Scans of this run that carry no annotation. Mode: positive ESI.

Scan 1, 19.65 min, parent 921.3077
strong (>30%): 835.5641 836.6089 885.4546 902.4987 903.6165 904.6783
medium (5-30%): 313.3209 357.2651 434.2768 443.1191 649.2772 659.4700 714.9446 729.7161 755.0978 760.0952 785.2582 788.3701 805.1306 848.8208 858.3115 860.5712 863.3076 886.7429 890.7518 895.1766 900.2081 912.1086

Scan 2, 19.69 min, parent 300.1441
strong (>30%): 239.9606 254.1615 258.2347 282.2902 283.2676
medium (5-30%): 82.9722 125.8546 133.1323 142.9953 165.1148 166.0003 167.9366 199.0619 200.0167 207.9867 237.1519 241.1612 251.2362 259.0354 268.2618 285.1476 291.0015
weak (<5%): 121.1523 232.1306 272.0283

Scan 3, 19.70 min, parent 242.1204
strong (>30%): 181.9218 200.0671 224.1226 225.1931
medium (5-30%): 109.1012 123.0423 126.1041 142.0775 144.0377 167.9404 168.8315 172.2233 178.1020 183.1259 184.2318 195.9817 199.2054 205.1562 206.1403 212.0747 214.2410
weak (<5%): 95.1291 112.0878 122.0505 153.0234 165.1310 196.9518 198.0887

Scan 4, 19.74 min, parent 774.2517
strong (>30%): 341.0177 355.0701
medium (5-30%): 149.0448 223.0639 225.0430 266.9991 281.0513 285.0099 299.0619 359.0290 371.1014 429.0890
weak (<5%): 147.0651 207.0323 221.0844 415.0345

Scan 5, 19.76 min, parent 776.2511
strong (>30%): 281.0507 285.0093 299.0617 341.0174 355.0697 356.0706 357.0673
medium (5-30%): 149.0447 223.0639 224.0654 225.0435 266.9996 268.9955 282.0515 283.0489 286.0110 287.0072 300.0618 301.0599 342.0179 343.0154 359.0285 360.0251 361.0244 429.0920 431.0854
weak (<5%): 189.1309 430.0826

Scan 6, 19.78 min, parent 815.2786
strong (>30%): 796.5757 797.5763
medium (5-30%): 760.0389
weak (<5%): 138.0762 152.9381 226.1228 309.1462 350.6797 367.9561 398.3377 522.8671 539.3975 626.4893 652.1314

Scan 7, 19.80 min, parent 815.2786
strong (>30%): 796.6290 797.5941
medium (5-30%): 730.1584 754.8513 755.7632 757.5583 799.6835
weak (<5%): 179.0813 184.1185 369.2204 531.2567 536.7083 627.4949 641.6804 643.2608 683.4500 699.5308 713.6680 718.8216 723.5270 727.6442 741.6840 753.7202 779.6328 783.5284 798.6693

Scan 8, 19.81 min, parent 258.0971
strong (>30%): 240.2995 241.1628
medium (5-30%): 152.1919 165.1934 186.1881 198.1281 199.0650 211.8664 213.2036 215.1548
weak (<5%): 75.0205 106.1064 109.0917 112.1109 174.1313 177.0035 196.1403 200.2007 202.2042 230.1469

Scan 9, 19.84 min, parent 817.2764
strong (>30%): 739.5206 798.5786 799.5873
medium (5-30%): 95.0910 286.0133 300.6765 324.1722 348.0508 465.0535 537.1213 569.3977 648.4231 696.4089 711.3893

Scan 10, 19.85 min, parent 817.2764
strong (>30%): 757.5042 798.5344 799.5326 800.5356
medium (5-30%): 351.1603 473.3043 568.6462 700.9376 707.2773 714.6470 729.6023 732.0411 732.7758 743.1705 744.5392 756.2669 759.3701 771.7578 779.5558 780.7814 781.5794
weak (<5%): 513.0311 585.4042 627.3423 657.5010 687.7690 736.9538 787.6284

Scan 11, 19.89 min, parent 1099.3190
strong (>30%): 621.3071 752.7470 914.7701 967.2136 1015.4417 1039.8424 1040.7406 1041.5433
medium (5-30%): 439.3795 442.3414 517.4297 562.4500 650.5676 665.2842 785.8035 804.6596 808.7312 830.0530 843.5377 996.3771 1000.0656 1011.9797 1037.0367 1056.8920 1061.7228 1069.6884 1082.0116 1082.8931

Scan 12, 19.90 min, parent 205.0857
strong (>30%): 205.0861
medium (5-30%): 104.0703 135.1161 159.1159 163.1111

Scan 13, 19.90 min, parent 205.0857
strong (>30%): 148.9277
medium (5-30%): 104.0329 105.0561 163.9309 187.0570
weak (<5%): 57.0125 144.9519 147.0014 177.0289

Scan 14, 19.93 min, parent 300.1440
strong (>30%): 283.2454
medium (5-30%): 80.9997 114.1216 140.9561 168.0540 178.0527 200.1863 211.2234 218.1246 241.9536 243.9220 245.1458 254.2699 256.0718 273.2352 282.2632
weak (<5%): 120.9860 126.0774 134.1267 190.1839 199.0960 212.9521 239.1891 258.1945

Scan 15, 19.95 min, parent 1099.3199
strong (>30%): 769.1530 787.5018 967.4319 1011.0767 1011.7783 1014.1175 1015.0041 1039.9519 1045.3309 1057.8962 1080.8912 1081.7985 1082.6731
medium (5-30%): 678.5761 737.5239 739.7224 765.4599 869.6231 897.7256 928.0574 962.4966 1020.8981 1024.6781 1042.0092 1053.7938 1055.8013 1063.2200 1063.8529

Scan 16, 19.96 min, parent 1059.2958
strong (>30%): 355.1067 356.1098 371.1411 429.0469 564.0829 637.0660 712.0091 727.2552 728.0897 1024.2230
medium (5-30%): 281.1038 282.0409 341.0791 430.1682 475.1246 489.0206 490.0620 503.1570 563.1417 638.1429 654.1532 785.1354 786.2188 802.1124 999.6417 1023.0743 1040.9889 1041.8840

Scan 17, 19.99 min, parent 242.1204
strong (>30%): 182.1148 224.1347
medium (5-30%): 81.0383 85.1053 113.1411 128.1424 133.1686 142.0964 160.0938 168.1824 169.0665 171.1138 183.1564 195.9182 199.1778 200.1123 206.2083 215.2196 223.1406 225.0443 232.7654
weak (<5%): 111.9765 123.1179 166.0945 195.1860 197.0099 207.1245 208.2043

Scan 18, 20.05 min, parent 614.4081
strong (>30%): 596.3449 597.3301
medium (5-30%): 227.2500 415.1624 529.0344 529.8234 551.3288 556.4910 578.7536 579.4267 584.2493 585.3602 595.6135

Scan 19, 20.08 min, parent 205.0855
strong (>30%): 205.0862
medium (5-30%): 105.0737 114.8505 163.9695 186.8814

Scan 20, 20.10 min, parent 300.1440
strong (>30%): 283.2411
medium (5-30%): 83.9049 96.9285 145.0132 150.0742 155.1538 161.1694 168.1360 181.1528 195.1801 205.1856 214.1931 239.0782 247.1462 257.9610 264.8748 272.3271 282.3175
weak (<5%): 128.0479 151.9396 153.0586 180.1010 211.9976 227.0433 234.1156 259.2097 268.2845

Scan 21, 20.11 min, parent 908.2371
strong (>30%): 281.0512 299.0603 341.0175 355.0699 359.0284
medium (5-30%): 147.0645 149.0440 207.0304 223.0632 225.0428 266.9993 285.0106 415.0396 429.0934 728.8120 884.8282
weak (<5%): 98.9278 146.9601 147.9312 197.1765 263.1221 331.2182 338.9270 345.9418 458.0358 630.4637 731.8351 756.1813

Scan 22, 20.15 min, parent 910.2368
strong (>30%): 280.9371 341.0424 342.9398 354.9485 356.0253 356.9857 371.0134 372.0341 373.0299 429.0150 430.0292 431.0663 445.0595 446.0828 447.0494 521.1190 891.6997 892.5388
medium (5-30%): 266.8669 267.8768 268.8328 281.9925 282.9690 342.0099 505.0449 518.9907 847.5281 881.6520

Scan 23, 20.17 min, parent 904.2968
strong (>30%): 355.0555 868.9778 887.7018
medium (5-30%): 265.1025 277.1030 281.1384 341.2585 353.2526 371.2287 415.2256 429.0240 445.1868 503.1384 519.1146 576.9716 635.2918 768.5239 798.1670 799.3046 815.8884 819.1414 819.9881 843.8753 844.7040 859.5574 867.5738 885.6350 886.7087

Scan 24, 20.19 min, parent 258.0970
strong (>30%): 167.9470 240.2210 241.1778
medium (5-30%): 88.0712 93.0636 118.9635 128.0441 136.8530 139.1426 152.9629 163.1084 168.9887 170.1985 172.8498 174.1076 175.2111 186.1219 189.9771 198.0906 199.0099 212.1746 214.1524 216.1736 216.9870 222.1689 228.8047 239.2889 249.1916

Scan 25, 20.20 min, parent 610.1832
strong (>30%): 221.0844 355.0700
medium (5-30%): 149.0449 239.0952 266.9991 281.0512 285.0098 299.0617 400.9845 415.0369
weak (<5%): 147.0657 167.0554 326.9660 344.9767 418.9953 489.0560

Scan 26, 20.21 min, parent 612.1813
strong (>30%): 221.0843 355.0699 356.0704 357.0676
medium (5-30%): 147.0655 149.0448 222.0850 223.0807 239.0949 266.9988 268.9954 281.0512 282.0515 283.0483 285.0096 286.0097 287.0066 299.0616 300.0622 301.0590 400.9839 401.9846 402.9823 416.0381 417.0347 420.9936
weak (<5%): 241.0916 415.0367

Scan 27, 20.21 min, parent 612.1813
strong (>30%): 355.0550 356.0974 357.0741
medium (5-30%): 579.1073
weak (<5%): 221.0942 223.0800 267.0233 281.1440 282.0487 283.0708 371.0730 372.0898 373.1462 595.0667

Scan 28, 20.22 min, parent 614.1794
strong (>30%): 357.0677 358.0680 359.0655
medium (5-30%): 149.0450 151.0415 221.0844 222.0850 223.0808 239.0951 241.0917 268.9956 281.0514 282.0520 283.0482 284.0492 285.0099 285.0458 286.0099 287.0069 288.0069 301.0597 355.0700 356.0707 402.9825 403.9821 404.9797 417.0350 419.0335

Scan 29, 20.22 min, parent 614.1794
strong (>30%): 356.0612 357.0493 358.0393 359.0330
medium (5-30%): 283.0609 355.0479 581.0820
weak (<5%): 223.0595 281.0569 282.0844 284.9965 373.0747 374.1047 375.0773 597.1180

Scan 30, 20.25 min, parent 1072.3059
strong (>30%): 281.0388 354.9943 356.0264 429.0824 430.0383 1037.4984 1038.2118
medium (5-30%): 267.0068 268.8226 281.9789 285.1677 298.9602 325.0019 340.9717 342.0269 370.9684 372.0610 445.0301 445.9509 503.0759 504.1229 519.2885 576.8870 578.0569 1036.3920
weak (<5%): 326.0330 360.2092 800.0708

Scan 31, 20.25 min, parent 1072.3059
strong (>30%): 281.0282 355.0526 429.0231 503.1434 1037.0765
medium (5-30%): 267.0188 298.9987 325.0929 341.0040 371.0430 445.1498 502.4156 577.0335 1020.9641 1035.7699
weak (<5%): 248.9310 251.0805 264.9637 269.0068 284.9541 358.9583 415.0536 444.5460 519.1974 740.6171 987.2114 1037.7196

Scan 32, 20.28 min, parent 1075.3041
strong (>30%): 355.0645 356.0184 430.2296 1040.0244
medium (5-30%): 266.9611 281.1411 283.0991 285.0116 327.0423 328.2331 341.0603 342.0734 343.0469 357.0691 371.3855 372.3764 429.1533 431.1818 432.2648 445.1144 447.1295 503.1183 504.4142 505.1268 506.0679 1024.2222 1040.8652
weak (<5%): 447.9138

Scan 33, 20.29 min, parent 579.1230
strong (>30%): 221.0948 223.1145 283.3064 301.1139 356.2569 357.1786 416.9032 491.0809 519.2756 560.4084
medium (5-30%): 139.0747 207.8564 212.1008 265.2513 266.2520 281.0839 282.1187 293.1942 355.1586 403.3691 415.1753 520.7060 525.6663 533.8018 549.7103 561.4383 562.4301 563.1080

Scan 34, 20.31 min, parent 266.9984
strong (>30%): 129.0748 169.1273 207.1918 209.1064 231.0731 249.2291
medium (5-30%): 107.0077 109.1482 121.0885 122.9667 138.9684 155.0890 173.1223 179.2079 189.1948 190.0874 191.1982 202.9315 205.1572 220.0742 221.0684 246.9360 256.8864
weak (<5%): 184.9056 237.0714 238.1358

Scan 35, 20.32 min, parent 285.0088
strong (>30%): 268.8834
medium (5-30%): 224.9999 239.0092 255.2857 267.0926
weak (<5%): 152.9796 154.9729 191.2030 226.9920

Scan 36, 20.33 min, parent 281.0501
strong (>30%): 206.1908 207.1833 235.2948 263.3297 267.0754
medium (5-30%): 101.0613 119.0042 123.1599 125.1611 133.0748 151.0932 155.1388 193.2327 201.1886 204.2429 205.1307 209.1241 221.1653 238.7661 245.2738 249.0084 262.0964 265.2242
weak (<5%): 165.1363 244.1019 277.1496

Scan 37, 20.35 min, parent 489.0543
strong (>30%): 400.9845 418.9952
medium (5-30%): 149.0451
weak (<5%): 92.9688 139.1634 146.0562 147.0655 167.0555 208.9315 216.9602 233.1523 262.0326 377.1388 489.0571

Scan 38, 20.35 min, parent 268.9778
strong (>30%): 268.9790
weak (<5%): 104.9920 144.8333 229.9262 252.9644

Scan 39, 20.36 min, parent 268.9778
strong (>30%): 233.1800 251.2418
medium (5-30%): 69.0698 81.0412 109.0481 123.0703 127.1329 136.9819 155.0941 159.1686 163.1917 169.0833 181.0113 187.0645 195.0885 209.0054 223.2535 227.0223 252.0395 255.2275
weak (<5%): 73.0606 79.0403 98.9436 119.1235 166.2085 190.8136 205.1294 213.0840

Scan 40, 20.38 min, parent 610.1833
strong (>30%): 221.0844 355.0699
medium (5-30%): 149.0448 239.0950 266.9990 281.0512 285.0096 299.0616 400.9843 415.0368
weak (<5%): 147.0655 225.0426 326.9662 344.9762 418.9950 489.0561

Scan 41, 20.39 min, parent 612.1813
strong (>30%): 221.0842 355.0697 356.0702 357.0676
medium (5-30%): 149.0449 222.0851 223.0807 239.0951 266.9993 268.9951 281.0511 282.0518 283.0482 285.0096 286.0098 287.0068 299.0620 301.0596 400.9831 401.9856 402.9823 417.0349
weak (<5%): 147.0656 151.0416 241.0925 415.0332 420.9912 491.0562

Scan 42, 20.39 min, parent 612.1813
strong (>30%): 355.0233 356.0260 357.0224
medium (5-30%): 221.0109 579.1595
weak (<5%): 223.0374 281.0497 282.0538 282.9562 371.0222 372.1786 373.0495 595.0621

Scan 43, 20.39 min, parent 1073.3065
strong (>30%): 355.0985 357.0728 1039.0693
medium (5-30%): 266.9742 268.9408 281.0949 285.0327 295.0925 299.2573 340.9675 372.9965 429.1016 430.1366 431.0456 445.0490 446.0987 503.9728 505.1079 518.8621 576.9628 579.1931 801.0166 1037.5090
weak (<5%): 283.0733 354.2352 359.9926 372.1279 415.9979

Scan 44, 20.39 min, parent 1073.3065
strong (>30%): 282.1589 355.0657 355.9911 429.1367 445.2597 502.9799 1037.1511 1038.2150
medium (5-30%): 241.0984 264.9609 266.8843 268.1206 281.0446 299.0543 325.0939 341.0718 341.9295 358.9565 370.9736 372.1895 430.0350 446.1556 504.0298 520.2065 577.1635 655.6979 742.2870 879.8082

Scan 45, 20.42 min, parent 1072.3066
strong (>30%): 281.0023 355.0558 370.9473 429.0627 503.0106 1036.4718 1037.1461
medium (5-30%): 248.9596 267.0262 269.2494 297.0425 299.0337 324.9694 340.8914 414.9458 445.0414 519.1161 577.0655 1020.8154 1035.3586 1053.7954
weak (<5%): 359.0277 369.0804 679.2589 814.4248 853.4240 1019.9999 1055.0374

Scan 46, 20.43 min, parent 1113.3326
strong (>30%): 659.3014 687.7386 705.4080 897.3847 934.9289 956.4196 977.0403 1028.3163 1051.9415 1077.1846 1094.6772
medium (5-30%): 449.5303 655.0037 721.3574 726.7420 773.3268 810.5997 834.4423 880.9494 913.0339 932.2725 948.6878 996.9678 1024.9531 1053.8539 1061.8944 1074.9541 1075.8542

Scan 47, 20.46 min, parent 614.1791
strong (>30%): 357.0678 358.0675 359.0651
medium (5-30%): 147.0652 149.0448 151.0417 221.0843 222.0852 223.0809 224.0813 239.0930 268.9957 281.0521 282.0516 283.0479 284.0489 285.0095 286.0111 287.0064 300.0605 301.0598 355.0699 356.0697 402.9828 403.9813 404.9792 417.0397 419.0341

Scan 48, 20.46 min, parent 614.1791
strong (>30%): 357.0941 358.0607 359.0635
medium (5-30%): 283.0763 355.0839 356.0884 373.1685 581.0034 596.2926 597.4285
weak (<5%): 221.0244 223.0854 282.1892 374.2042 375.2907 415.2787

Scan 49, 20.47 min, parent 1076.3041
strong (>30%): 355.1498 356.1201 357.1638 373.0702 430.9576 505.2576 1016.4162 1028.8508 1029.8284 1039.5073 1040.5586 1041.2137 1058.7122
medium (5-30%): 249.1027 342.9236 430.1326 446.1139 449.1299 503.0312 504.0874 507.1057 684.4637 814.1448 999.1552 1015.2315 1018.1362 1024.2371 1057.7892

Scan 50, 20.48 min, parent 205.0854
strong (>30%): 148.9152
medium (5-30%): 103.9636 105.0429 163.0407 163.9816 187.0905
weak (<5%): 107.0605 121.0203 135.0633 159.0794 180.9163

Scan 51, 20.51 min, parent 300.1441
strong (>30%): 282.3342 283.2933
medium (5-30%): 98.0522 100.0934 114.1141 153.0963 169.0388 197.2282 199.1171 202.2180 212.1855 240.1251 241.1873 243.2717 245.1498 254.2790 258.2677 262.9228 265.2668
weak (<5%): 80.9883 109.9664 112.1021 159.0979 168.1105 226.2673 227.2766 239.2365 247.1754

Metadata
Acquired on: LTQ Velos ETD
Run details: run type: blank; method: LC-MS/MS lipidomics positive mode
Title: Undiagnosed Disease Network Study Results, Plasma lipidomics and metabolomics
